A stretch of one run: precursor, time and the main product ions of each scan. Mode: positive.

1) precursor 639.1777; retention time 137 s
268.0380 100
477.1256 55
336.1008 22
242.0586 17
346.0486 17
289.0271 17
310.0484 16
403.1069 15
318.0898 15
280.0378 10
398.1411 9
243.0212 8
399.1434 7
478.1278 7
269.0400 7
390.1107 6
266.0588 6
284.0609 5
224.0479 5
430.0905 5
330.0546 5
394.0687 5

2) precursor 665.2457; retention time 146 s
665.2466 100
587.2690 29
253.1312 22
621.2563 10
357.1267 7
380.1946 7
313.1368 6
425.2163 6
279.1118 6
414.1823 6
543.2794 6
405.2255 5
545.2034 5
467.2271 5
588.2743 5
362.1562 4
486.1880 4
331.1481 4
507.2579 4
304.1453 3
439.2141 3
503.1904 3

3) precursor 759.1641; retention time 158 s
759.1644 100
253.1313 50
510.0802 35
466.0905 26
351.0444 20
715.1760 15
432.1026 13
681.1871 12
425.0662 12
143.0314 11
331.1089 10
210.0740 8
192.0631 8
400.1301 7
216.0628 7
597.1093 6
331.0213 6
201.0606 6
511.0810 6
451.0463 6
600.1280 5
254.1346 5

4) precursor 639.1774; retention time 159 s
268.0379 100
477.1253 40
403.1062 26
242.0587 23
310.0489 21
346.0486 21
289.0268 17
336.1001 14
398.1403 12
318.0899 12
243.0217 11
266.0581 10
284.0603 9
390.1115 9
399.1442 9
430.0900 8
394.0706 8
280.0382 8
269.0392 6
364.0587 6
224.0478 6
478.1273 5

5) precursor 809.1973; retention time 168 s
475.0987 100
356.0947 58
235.0746 49
223.0746 27
253.0851 22
225.0907 12
650.1596 12
236.0827 11
251.0935 11
388.0663 10
322.1070 7
126.0787 7
476.1008 6
809.1937 6
160.0427 6
166.0532 5
145.1334 5
122.0270 4
357.0965 4
429.0910 4
456.1247 3

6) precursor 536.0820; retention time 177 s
160.0427 100
176.0706 26
114.0372 22
217.0642 13
122.0270 9
297.0903 8
279.0798 6
120.0808 6
220.0427 6
335.1061 4
161.0461 3
148.0757 3

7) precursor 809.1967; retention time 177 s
475.0988 100
356.0947 75
235.0748 57
253.0853 37
223.0748 25
225.0903 22
251.0934 15
650.1628 11
236.0828 11
322.1072 9
476.1010 9
145.1337 8
126.0789 7
388.0664 6
122.0270 6
160.0427 6
429.0933 5
152.0378 5
809.1962 5
297.0902 5
456.1263 4
176.0707 4

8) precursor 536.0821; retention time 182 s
160.0428 100
176.0707 27
114.0373 24
217.0643 13
122.0270 9
297.0905 8
120.0808 8
279.0799 7
220.0428 6
335.1061 4
161.0459 3
148.0759 3

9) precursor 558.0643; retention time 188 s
478.1080 100
253.1312 49
479.1108 16
319.0724 13
400.1301 11
331.1088 9
434.1180 7
198.0526 5
357.0881 5
254.1347 4
144.0091 4
216.0632 4

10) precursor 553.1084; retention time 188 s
160.0428 100
176.0707 23
114.0373 17
297.0904 15
217.0643 12
122.0270 9
456.1260 9
279.0797 6
220.0430 5
120.0807 5
161.0462 4
335.1060 4

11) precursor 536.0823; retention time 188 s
160.0427 100
176.0706 26
114.0372 22
217.0642 14
122.0270 9
297.0904 7
120.0808 6
279.0797 6
220.0427 6
335.1060 4
148.0757 3
161.0460 3

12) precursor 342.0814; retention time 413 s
105.0336 100
149.0598 76
306.0424 13
265.0159 12
283.0264 9
150.9841 7
150.0631 7
239.0001 6
106.0368 5
267.0163 5
212.9845 5
220.9892 4
217.9901 3
265.0006 3

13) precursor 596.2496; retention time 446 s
149.0599 100
193.0861 36
105.0337 13
123.0416 7
123.0805 6
150.0630 4
341.1020 3
137.0962 3
107.0855 3
315.1074 3
111.0807 3

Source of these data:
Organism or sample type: Mus musculus
Mass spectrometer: Q Exactive
Study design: Primary mouse neuronal cultures were fractionated by C18 reversed-phase chromatography and the collected fractions analysed by untargeted LC-MS/MS.
Preparation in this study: Culture extracted with methanol-water (1:1), fractionated by C18 reversed-phase chromatography; fractions analysed on Q Exactive, ESI positive, C18 column, sulfadimethoxine internal standard.
Extract: methanol-water (1:1), C18 fractions
Method: Q Exactive, C18 reverse phase, ESI positive, data-dependent MS/MS
Material: primary neuronal culture
Dataset: Mice neuronal culture C18-collected fractions
MassIVE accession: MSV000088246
